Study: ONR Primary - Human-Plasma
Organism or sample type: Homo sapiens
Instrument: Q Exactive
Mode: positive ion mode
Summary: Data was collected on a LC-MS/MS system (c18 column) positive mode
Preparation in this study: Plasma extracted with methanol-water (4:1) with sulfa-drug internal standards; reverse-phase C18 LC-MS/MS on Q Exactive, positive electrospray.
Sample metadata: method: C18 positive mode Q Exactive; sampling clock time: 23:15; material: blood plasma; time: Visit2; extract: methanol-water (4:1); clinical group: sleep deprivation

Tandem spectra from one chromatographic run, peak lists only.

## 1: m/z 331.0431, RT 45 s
strong (>30%): 56.9652 225.0546 243.0650 269.0443 287.0546 305.0651 331.0478
medium (5-30%): 72.9600 125.1072 130.0182 164.0225 190.0384 199.0754 200.0229 217.0855 231.0651 261.0761
weak (<5%): 84.9600 128.0021 142.0171 144.0331 146.0127 160.0288 172.0276 174.0082 182.0331 201.0542 245.0442

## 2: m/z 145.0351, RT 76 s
strong (>30%): 122.0191
medium (5-30%): 84.9597 97.0076 118.0650
weak (<5%): 56.9650 78.9972 102.9702 104.0078 117.0698 120.9807 145.0354

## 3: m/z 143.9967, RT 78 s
strong (>30%): 84.9597 120.0235 122.0191
medium (5-30%): 97.0075 102.9701 120.9806
weak (<5%): 56.9652 71.9521 78.9972 102.0129 102.9482 121.0265

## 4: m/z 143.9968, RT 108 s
strong (>30%): 84.9597 120.0235 122.0191
medium (5-30%): 97.0076 102.9702 120.9806
weak (<5%): 56.9652 78.9972 102.0126 121.0271 138.9910 143.9968

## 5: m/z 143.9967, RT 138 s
strong (>30%): 84.9597 120.0235 122.0191
medium (5-30%): 97.0076 102.9701 120.9806
weak (<5%): 56.9651 60.9580 78.9972 79.0180 88.0233 102.0131 121.0267 121.9661 143.9965

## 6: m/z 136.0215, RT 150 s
strong (>30%): 136.0214
medium (5-30%): 109.0647
weak (<5%): 59.0555 67.0545 79.0543 81.0698 91.0541 107.0489

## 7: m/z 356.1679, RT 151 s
strong (>30%): 356.1695
weak (<5%): 93.8771 94.0504 115.1122 141.9945 153.0542 265.9180

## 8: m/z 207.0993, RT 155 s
strong (>30%): 84.9598 143.9969 207.0992
medium (5-30%): 102.9700 120.9807 149.0595
weak (<5%): 56.9653 62.9832 64.9954 149.8931

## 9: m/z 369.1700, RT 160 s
strong (>30%): 204.1381 309.1302
medium (5-30%): 51.9438 55.9750 59.9475 73.0974 192.0783 205.1416 310.1328 317.8935

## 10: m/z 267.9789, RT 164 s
strong (>30%): 117.0573 225.9683
medium (5-30%): 143.0728 267.9792
weak (<5%): 144.0761 145.0520 197.9730 224.9736

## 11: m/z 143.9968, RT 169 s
strong (>30%): 84.9597 97.0075 120.0234 122.0191
medium (5-30%): 102.0129 102.9701 120.9805
weak (<5%): 56.9651 60.9581 60.9868 78.9971 79.0180 88.0230 104.0084 121.0267 121.9663

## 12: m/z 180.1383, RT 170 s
strong (>30%): 56.9652 97.9912 116.0017 180.1378
medium (5-30%): 116.9718 134.0122 139.9875 140.0680
weak (<5%): 74.9754 123.0676 152.0226 156.9688 166.0765

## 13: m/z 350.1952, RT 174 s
strong (>30%): 204.1378 350.1947
medium (5-30%): 79.9745 176.1428

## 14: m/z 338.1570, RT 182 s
strong (>30%): 338.1576
weak (<5%): 53.9401 70.0274 195.9224 248.2443

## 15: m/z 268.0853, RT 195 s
strong (>30%): 227.0584 245.0696 263.0807
medium (5-30%): 171.0310 245.0320

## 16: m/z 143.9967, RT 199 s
strong (>30%): 84.9597 120.0234 122.0190
medium (5-30%): 60.9581 79.0179 88.0230 97.0075 102.9701 120.9809
weak (<5%): 56.9651 78.9971 90.0639 102.0131 104.0082 121.0267 121.9661

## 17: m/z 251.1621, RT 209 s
strong (>30%): 251.1615
medium (5-30%): 220.1326 229.0737
weak (<5%): 106.0654 130.1434 150.1967 199.9316 223.9394

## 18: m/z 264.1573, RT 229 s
strong (>30%): 264.1567
medium (5-30%): 232.1699 239.7909

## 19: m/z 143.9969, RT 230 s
strong (>30%): 84.9597 120.0235 122.0191
medium (5-30%): 56.9652 60.9581 79.0180 88.0231 97.0075 102.9701 120.9807 121.9660
weak (<5%): 70.0128 71.9522 78.9972 102.0127 103.0538 120.9650 121.0268 128.0621 134.0125 138.0339

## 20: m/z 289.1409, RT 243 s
strong (>30%): 90.9768 289.1402
medium (5-30%): 85.0799 160.0211 224.8945 242.9068
weak (<5%): 88.9756

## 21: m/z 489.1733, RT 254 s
strong (>30%): 425.1318 443.1405
medium (5-30%): 172.9420 190.9534 195.9586 213.9696 345.1732 363.1840 407.1206 444.1446
weak (<5%): 252.8826 439.4553

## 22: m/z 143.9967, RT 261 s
strong (>30%): 79.0180 84.9597 88.0232 120.0235 122.0191
medium (5-30%): 56.9652 60.9581 70.0127 97.0075 102.9702 120.9807 121.9661
weak (<5%): 62.9293 71.9520 72.9476 80.0159 97.0286 102.0130 104.0083 112.1034 134.0121

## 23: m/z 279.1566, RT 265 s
strong (>30%): 279.1556
medium (5-30%): 80.9479 144.9267 210.8381 250.1762 256.2951

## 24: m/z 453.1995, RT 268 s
strong (>30%): 453.1958
medium (5-30%): 381.1406
weak (<5%): 288.2304 336.9222 363.1305

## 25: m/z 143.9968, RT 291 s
strong (>30%): 79.0180 84.9597 88.0231 121.9660 122.0190
medium (5-30%): 56.9652 60.9580 62.9294 70.0126 97.0074 102.9700 103.9554 120.0236 120.9649 120.9806
weak (<5%): 61.9281 80.0161 80.0204 97.0283 104.0085 128.0617 134.0124

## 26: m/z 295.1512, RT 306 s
strong (>30%): 295.1508
medium (5-30%): 71.0857 93.0699 109.1009 133.0065 277.2164

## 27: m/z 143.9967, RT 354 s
strong (>30%): 79.0180 84.9597 88.0231 121.9660 122.0191
medium (5-30%): 56.9651 60.9580 62.9294 70.0128 97.0074 102.9701 103.9554 120.0233 120.9647
weak (<5%): 63.0078 74.0118 83.0774 97.0282 120.9806

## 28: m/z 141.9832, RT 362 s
strong (>30%): 79.0179 88.0231 118.9672
medium (5-30%): 59.9306 60.9581 72.9373 113.9636 120.0231 131.9742
weak (<5%): 56.9427 56.9651 58.9609 70.0128 75.1001 90.9475 97.0282 100.9567 126.9683

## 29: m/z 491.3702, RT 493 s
strong (>30%): 57.0704 491.3691
medium (5-30%): 149.0960 271.2368 323.1036 379.1658

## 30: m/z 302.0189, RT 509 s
strong (>30%): 112.0993
medium (5-30%): 70.0654 72.9376 90.9475 99.9476 116.9509 127.0826 143.9518 156.9290 158.8004 210.0072 283.3125 299.2822
